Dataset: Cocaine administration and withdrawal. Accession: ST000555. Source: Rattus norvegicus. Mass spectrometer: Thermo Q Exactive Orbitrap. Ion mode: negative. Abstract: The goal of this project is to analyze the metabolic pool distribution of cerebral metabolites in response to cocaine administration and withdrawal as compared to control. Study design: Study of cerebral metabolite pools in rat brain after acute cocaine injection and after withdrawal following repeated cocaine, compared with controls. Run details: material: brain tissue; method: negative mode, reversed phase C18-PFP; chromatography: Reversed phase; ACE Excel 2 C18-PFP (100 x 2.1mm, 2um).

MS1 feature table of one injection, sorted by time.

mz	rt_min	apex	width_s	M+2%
121.1	0.69	2.9e4	2	-
125.1	0.69	2.8e4	5	-
568.9	0.69	2.8e4	2	-
736.9	0.69	2.6e4	2	-
584.9	0.69	2.1e4	3	-
264.0	0.69	2.0e4	5	-
538.0	0.69	1.8e4	3	-
574.8	0.69	1.8e4	4	-
724.1	0.69	8.9e3	2	-
506.1	0.69	8.9e3	1	-
882.9	0.69	3.8e4	2	-
470.1	0.69	2.9e4	1	-
552.9	0.69	2.8e4	5	-
904.7	0.69	2.5e4	2	-
520.9	0.69	2.3e4	5	-
205.1	0.69	2.2e4	5	-
189.1	0.69	2.2e4	2	-
878.8	0.69	1.4e4	4	-
698.6	0.70	3.5e4	2	-
530.9	0.70	3.0e4	3	-
534.0	0.70	1.2e4	2	-
97.0	0.70	1.0e4	7	-
211.2	0.70	9.2e3	2	-
844.2	0.71	2.4e4	2	-
702.1	0.71	9.4e3	2	-
851.1	0.71	6.8e3	2	-
192.1	0.71	5.2e3	3	-
323.0	0.72	3.6e4	4	-
872.8	0.72	2.4e4	3	-
676.3	0.72	2.2e4	3	-
714.2	0.72	1.9e4	3	-
701.6	0.72	1.8e4	4	-
705.0	0.72	1.5e4	4	-
538.9	0.72	1.2e4	4	-
529.5	0.72	9.8e3	2	-
857.8	0.72	8.8e3	2	-
929.0	0.72	7.7e3	3	-
551.9	0.72	6.4e3	1	-
665.0	0.72	6.3e3	2	-
281.0	0.72	3.5e4	3	-
697.2	0.72	1.7e4	2	-
206.0	0.72	1.6e4	2	-
347.2	0.72	1.4e4	3	-
523.1	0.72	1.0e4	2	-
850.3	0.72	6.4e3	2	-
696.3	0.73	8.3e3	3	-
612.0	0.73	5.8e3	2	-
99.1	0.73	5.5e3	4	-
671.1	0.74	2.9e4	3	-
439.1	0.74	1.6e4	3	-
482.1	0.74	6.0e3	2	-
375.1	0.74	2.5e4	2	-
158.1	0.75	2.7e4	2	-
567.0	0.75	1.3e4	1	-
159.1	0.75	1.0e4	3	-
606.0	0.75	8.5e3	3	-
850.8	0.75	7.7e3	2	-
316.2	0.76	3.5e4	4	-
365.2	0.76	2.7e4	3	-
233.2	0.76	1.1e4	3	-
448.2	0.76	8.0e3	4	-
421.0	0.76	6.0e3	1	-
868.1	0.76	5.5e3	3	-
478.9	0.77	1.9e4	2	13
729.1	0.77	1.0e4	3	-
372.1	0.77	7.6e3	6	-
242.2	0.77	5.8e3	2	-
144.1	0.77	1.7e4	3	-
649.2	0.77	1.0e4	2	-
195.1	0.77	9.8e3	7	-
398.2	0.77	7.6e3	2	-
414.1	0.77	5.7e3	3	-
160.2	0.77	5.5e3	3	-
469.2	0.77	5.4e3	4	-
274.2	0.78	1.3e4	2	-
251.2	0.78	1.2e4	3	-
528.0	0.78	1.2e4	2	-
351.2	0.78	1.2e4	3	-
278.2	0.78	1.1e4	3	-
648.1	0.78	1.0e4	3	-
529.1	0.78	7.2e3	3	-
313.1	0.78	7.1e3	3	-
767.1	0.78	6.4e3	3	-
464.2	0.78	5.8e3	3	-
299.1	0.79	2.7e4	3	-
239.2	0.79	1.0e4	4	-
527.2	0.79	6.8e3	3	-
605.1	0.79	6.7e3	4	-
259.2	0.79	6.5e3	5	-
545.2	0.79	6.4e3	3	-
165.1	0.79	6.3e3	8	-
298.5	0.79	5.9e3	4	-
484.4	0.79	5.5e3	3	-
441.0	0.79	5.4e3	3	-
426.3	0.80	2.5e4	3	-
443.1	0.80	1.3e4	5	-
795.0	0.80	9.7e3	3	-
691.2	0.80	6.5e3	2	-
308.1	0.80	5.5e3	3	-
296.2	0.80	5.5e3	4	-
